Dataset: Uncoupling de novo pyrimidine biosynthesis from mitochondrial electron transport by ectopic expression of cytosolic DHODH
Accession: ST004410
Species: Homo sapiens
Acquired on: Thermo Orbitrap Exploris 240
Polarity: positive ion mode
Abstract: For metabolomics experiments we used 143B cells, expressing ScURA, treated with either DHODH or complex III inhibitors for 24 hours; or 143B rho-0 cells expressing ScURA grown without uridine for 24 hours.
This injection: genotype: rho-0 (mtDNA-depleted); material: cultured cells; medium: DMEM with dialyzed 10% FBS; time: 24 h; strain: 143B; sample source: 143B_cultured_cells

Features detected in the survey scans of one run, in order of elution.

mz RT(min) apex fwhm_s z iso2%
240.196 1.40 2.6e5 11 - -
99.044 1.40 2.3e5 15 - -
546.354 1.40 2.1e5 13 - -
165.076 1.40 1.6e5 8 - -
387.201 1.42 1.0e6 19 - -
404.229 1.42 1.0e6 19 - -
106.073 1.42 9.0e5 19 - -
482.324 1.42 7.1e5 20 - -
226.927 1.42 6.8e5 18 - -
432.219 1.42 5.6e5 19 - -
310.238 1.42 4.3e5 14 - -
330.264 1.42 3.7e5 20 - -
204.105 1.42 2.6e5 5 - -
311.180 1.42 2.3e5 21 - -
212.201 1.42 2.2e5 9 - -
520.340 1.42 2.1e5 11 - -
435.344 1.42 2.1e5 10 - -
227.128 1.42 2.0e5 11 - -
583.325 1.42 1.7e5 9 - -
194.084 1.43 1.1e6 8 - -
163.075 1.43 9.5e5 7 - -
480.309 1.43 7.9e5 17 - -
387.206 1.43 6.7e5 16 - -
404.234 1.43 6.3e5 18 - -
380.164 1.43 6.0e5 9 - -
798.366 1.43 5.7e5 18 - -
198.185 1.43 4.8e5 8 - -
314.269 1.43 4.6e5 19 - -
358.223 1.43 4.5e5 12 - -
225.149 1.43 4.4e5 13 - -
292.227 1.43 4.2e5 8 - -
289.249 1.43 4.1e5 8 - -
279.170 1.43 3.9e5 7 - -
357.088 1.43 3.7e5 10 - -
454.293 1.43 3.6e5 8 - -
224.186 1.43 3.5e5 7 - -
458.235 1.43 3.5e5 20 - -
267.195 1.43 3.4e5 18 - -
101.060 1.43 3.4e5 18 - -
131.107 1.43 3.0e5 7 - -
181.122 1.43 2.8e5 14 - -
328.248 1.43 2.7e5 17 - -
73.065 1.43 2.7e5 7 - -
101.079 1.43 2.4e5 272 - -
98.889 1.43 1.6e5 13 - -
322.238 1.43 1.4e5 7 - -
163.133 1.45 9.9e5 7 - -
425.136 1.45 8.8e5 7 - -
278.248 1.45 8.0e5 17 - -
249.112 1.45 7.2e5 19 - -
209.154 1.45 7.0e5 19 - -
172.170 1.45 6.6e5 11 - -
405.193 1.45 5.9e5 14 - -
429.206 1.45 5.7e5 17 - -
502.293 1.45 5.0e5 20 - -
432.280 1.45 4.2e5 6 - -
431.207 1.45 4.1e5 20 - -
466.329 1.45 3.6e5 21 - -
371.327 1.45 3.6e5 12 - -
97.046 1.45 3.4e5 7 - -
308.222 1.45 3.1e5 15 - -
404.318 1.45 3.1e5 17 - -
185.117 1.45 2.9e5 18 - -
352.133 1.45 2.9e5 6 - -
200.164 1.45 2.8e5 14 - -
180.175 1.45 2.8e5 5 - -
332.279 1.45 2.1e5 11 - -
245.186 1.46 1.0e6 7 - -
228.196 1.46 9.5e5 10 - -
282.279 1.46 8.8e5 25 - -
404.179 1.46 6.0e5 4 - -
251.185 1.46 4.4e5 9 - -
191.164 1.46 4.3e5 9 - -
105.072 1.46 3.7e5 21 - -
171.102 1.46 3.3e5 9 - -
408.324 1.46 2.6e5 8 - -
184.170 1.46 2.6e5 6 - -
421.206 1.46 2.5e5 7 - -
288.253 1.46 2.1e5 12 - -
246.170 1.46 2.1e5 9 - -
249.185 1.46 2.0e5 5 - -
123.117 1.46 1.8e5 9 - -
207.138 1.46 1.8e5 6 - -
204.138 1.46 1.3e5 5 - -
171.149 1.48 9.5e5 268 - -
468.309 1.48 5.2e5 13 - -
388.254 1.48 5.1e5 9 - -
227.164 1.48 4.5e5 11 - -
518.322 1.48 4.0e5 14 - -
290.269 1.48 3.6e5 11 - -
329.005 1.48 3.5e5 11 - -
186.149 1.48 3.4e5 8 - -
211.133 1.48 3.2e5 12 - -
169.122 1.48 2.9e5 11 - -
193.122 1.48 2.7e5 12 - -
313.176 1.48 2.6e5 14 - -
329.153 1.48 2.5e5 20 - -
87.044 1.48 2.4e5 20 - -
496.304 1.48 2.2e5 7 - -
196.170 1.48 2.2e5 8 - -
